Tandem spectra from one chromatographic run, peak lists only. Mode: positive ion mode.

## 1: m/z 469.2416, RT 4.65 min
148.0446:12 163.1062:13 209.0854:11 211.0938:13 219.1350:10 225.1039:10 241.1441:10 247.1328:12 305.0886:10 306.1311:10 373.1573:11 399.2905:12 433.2497:12 449.2509:13 461.1293:10 467.2272:20 467.3043:11 469.2432:100

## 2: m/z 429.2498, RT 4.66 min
83.0508:41 98.1059:28 113.0657:30 121.1045:30 123.0846:39 137.0921:34 155.1077:31 165.0831:28 223.0991:50 271.1489:41 330.6630:28 359.2633:50 371.6765:30 395.2795:100 411.2297:35 411.2684:36 413.2571:37 429.2449:73

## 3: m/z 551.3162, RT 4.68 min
85.0612:50 133.9678:42 163.0733:31 165.0938:31 183.1097:28 185.1140:28 255.1472:29 283.1400:28 362.6944:28 369.1997:29 412.0107:32 531.2990:32 532.3241:33 532.3562:28 549.2656:38 549.3024:55 549.3257:35 551.3214:100

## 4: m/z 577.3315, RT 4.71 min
89.0601:37 95.0834:42 99.0810:40 123.0431:37 125.0970:61 175.1126:38 235.1680:38 249.1526:46 338.1188:43 505.3429:43 524.3412:48 531.2878:43 557.3002:54 559.3272:37 561.3267:42 575.2812:42 575.3403:45 577.3308:100

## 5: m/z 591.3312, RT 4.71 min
89.0639:78 104.1060:61 107.0844:88 165.0952:60 167.1064:92 187.1181:69 213.1118:64 220.0659:57 229.0502:59 231.1188:63 246.1431:57 253.0841:78 295.2078:65 333.1612:100 341.1340:76 385.2250:75 415.2306:90 557.3236:71

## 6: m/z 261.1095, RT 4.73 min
123.1198:13 136.0512:10 149.0913:10 149.1326:12 158.0904:14 184.0901:15 193.1236:17 205.1116:16 217.0739:10 219.0201:17 225.1585:18 227.0507:13 233.0843:15 239.2523:17 243.1083:17 250.1073:16 250.1419:17 261.1083:100

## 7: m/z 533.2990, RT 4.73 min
143.1132:35 213.1043:41 227.1371:41 235.1374:37 241.0977:39 247.1670:36 251.1328:35 292.1552:41 334.1641:38 335.1787:43 346.1971:36 455.1847:35 496.3392:38 513.0538:38 517.3289:36 531.2875:47 531.3498:38 533.3041:100

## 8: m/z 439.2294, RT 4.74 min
99.0453:37 121.0988:37 139.0753:38 161.0940:42 163.1087:36 177.0831:36 221.1435:41 239.0894:36 262.9314:36 282.1838:37 338.1662:39 385.3323:43 390.0922:44 407.1422:47 407.2867:61 423.2227:42 425.2659:36 437.2526:100

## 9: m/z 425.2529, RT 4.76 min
85.0667:87 125.0931:74 172.0847:74 201.1113:76 231.0644:89 235.1314:72 243.1177:82 243.1797:77 247.1390:72 276.0133:81 295.1394:79 304.1517:86 314.2010:73 338.1480:79 388.2883:83 392.2312:100 392.7156:83 423.2468:78

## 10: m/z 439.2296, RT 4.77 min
109.0643:27 109.0975:24 119.0946:22 123.0802:27 140.0665:41 163.0885:22 237.0986:23 297.1784:23 323.2278:25 325.1624:26 325.1947:23 339.2456:27 376.1240:23 379.6909:23 387.2626:23 400.6541:22 437.2552:25 439.2296:100

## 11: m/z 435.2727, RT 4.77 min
155.1027:19 177.1255:24 211.1313:21 226.9849:25 227.1242:56 229.1473:37 243.1301:25 245.1430:53 337.1106:20 352.2119:31 399.2337:47 400.2302:29 418.2969:20 419.1715:21 421.2580:20 425.7294:22 433.2556:65 435.2725:100

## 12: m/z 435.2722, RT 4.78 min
102.0674:15 123.0780:14 139.0768:17 184.0686:14 227.1252:39 228.1304:18 229.1416:15 245.1351:34 292.1960:13 296.0760:13 399.2374:57 400.2393:25 401.2445:25 416.1812:15 419.2653:15 433.2158:16 433.2545:18 435.2693:100

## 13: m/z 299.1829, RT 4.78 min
81.0663:11 147.1197:12 163.1164:12 178.8973:16 185.1166:13 193.1237:15 209.0941:17 228.0974:13 235.1406:15 244.8224:19 253.0936:17 253.1695:15 264.1417:15 270.1364:16 283.1532:15 297.1656:11 297.2367:15 299.1844:100

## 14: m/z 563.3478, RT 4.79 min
95.0504:49 95.0872:43 109.0735:45 143.1109:45 219.0985:41 227.1302:57 326.1167:42 335.1753:47 377.2244:44 385.2232:40 391.1774:48 425.2538:39 511.4882:42 527.3052:57 529.3254:40 543.3980:46 561.3307:92 563.3561:100

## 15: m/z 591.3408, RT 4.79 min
107.1091:74 139.0775:70 189.1004:76 245.1349:100 293.1755:78 323.2045:73 339.1248:82 377.2236:95 379.2495:70 387.2317:69 415.2320:68 440.1901:68 442.2487:83 523.3138:73 555.3117:73 574.3659:69 588.3062:83 589.2953:97

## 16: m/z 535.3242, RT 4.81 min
123.0823:51 139.0190:46 177.1360:45 190.1158:47 199.0612:45 207.0980:44 211.1457:52 223.0663:47 231.1035:47 322.1508:48 347.2264:45 350.2185:47 435.2375:68 483.3105:56 503.3468:43 533.2587:65 533.3069:67 535.3244:100

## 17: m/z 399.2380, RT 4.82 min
109.0621:93 113.0572:58 127.0349:60 135.0795:59 143.1060:56 151.0762:55 161.0107:56 215.1246:54 264.0833:59 277.2209:80 291.1264:68 319.1961:68 332.9405:60 337.1980:100 379.2464:96 381.2017:59 381.2534:82 397.2575:91

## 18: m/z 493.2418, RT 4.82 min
85.0666:6 127.1066:7 146.1037:7 161.1015:7 163.1121:7 167.0703:8 179.1064:6 228.1363:9 249.1073:14 305.1367:12 308.1516:6 361.1660:7 456.2030:7 473.2632:7 475.2789:8 477.3155:8 491.2899:10 493.2397:100

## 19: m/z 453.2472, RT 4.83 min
97.0669:17 109.1016:18 161.1040:20 167.1074:17 176.1188:16 189.1384:19 209.1172:24 245.1348:16 279.2161:15 311.2021:15 322.1722:15 338.1587:17 419.2892:17 437.2854:29 450.2484:16 451.2716:40 451.3458:20 453.2446:100

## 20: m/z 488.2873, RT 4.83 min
151.1079:30 163.1091:80 173.1271:30 215.1829:32 227.1300:100 228.1293:42 245.1385:46 283.1512:89 301.1688:30 323.1721:35 353.2061:35 357.1837:30 367.1751:30 400.1447:32 453.2489:73 453.3368:92 454.3399:36 471.3473:45

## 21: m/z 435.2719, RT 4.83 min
129.0956:28 133.0649:22 151.0786:23 173.1162:35 209.1198:24 226.1230:26 227.1274:71 228.1093:22 229.1404:43 243.0958:27 249.1493:26 291.1569:27 333.2198:33 399.2361:47 400.2419:36 415.2636:25 433.2566:24 435.2679:100

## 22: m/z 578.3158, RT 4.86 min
125.0598:83 143.0728:60 165.0883:55 175.0784:96 175.1126:63 199.0922:100 211.1295:100 227.1322:63 254.9312:55 379.1837:64 413.6908:57 426.2464:64 445.1926:57 509.3503:76 525.2629:56 543.2703:58 559.2961:60 575.3174:76

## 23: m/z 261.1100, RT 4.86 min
102.0614:35 121.1010:49 143.1061:44 149.0987:43 160.0461:43 161.1268:40 165.0951:26 183.1393:41 189.1331:53 207.1296:41 207.1754:39 215.1364:47 225.1795:25 226.1141:38 227.0388:35 227.1676:31 235.1009:33 261.1111:100

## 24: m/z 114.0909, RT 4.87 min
89.9611:22 114.0906:100

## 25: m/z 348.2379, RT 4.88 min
85.0667:29 97.1019:26 125.0963:53 126.1025:25 144.1068:28 159.0669:25 161.1245:24 171.1009:37 189.1136:98 190.1216:26 211.1056:24 231.0918:29 251.7294:29 256.1327:26 256.2186:28 285.1809:24 313.2048:100 314.1976:24

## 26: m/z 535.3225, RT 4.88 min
133.1042:31 163.0734:30 179.0863:33 290.2355:27 319.1967:27 323.1798:35 327.1697:31 335.1893:49 345.2184:29 393.2307:40 405.7561:28 433.2155:27 459.2534:29 499.2972:28 501.2981:31 521.2870:35 533.3218:42 535.3236:100

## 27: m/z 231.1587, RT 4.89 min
177.1681:55 182.0059:100 197.0305:97 215.1366:74

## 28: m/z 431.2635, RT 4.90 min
89.0245:18 105.0718:18 123.1161:33 133.1050:18 141.1037:18 164.0853:18 187.0910:19 213.1090:26 227.1278:100 235.1285:19 239.1326:22 243.1601:27 245.1398:60 348.6693:19 395.2491:27 395.2796:33 413.2566:78 429.2786:18

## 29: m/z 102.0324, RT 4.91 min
88.0231:100 97.0279:52

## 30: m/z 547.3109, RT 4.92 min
155.0779:40 175.0968:41 213.1152:67 217.1465:45 227.1283:100 228.1283:40 245.1381:87 387.1964:98 387.2360:47 388.2255:41 415.2291:46 494.3647:50 509.3165:49 511.2871:59 511.3305:48 529.3091:44 530.2980:51 547.3157:47

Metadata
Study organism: Homo sapiens
Instrument: maXis
Preparation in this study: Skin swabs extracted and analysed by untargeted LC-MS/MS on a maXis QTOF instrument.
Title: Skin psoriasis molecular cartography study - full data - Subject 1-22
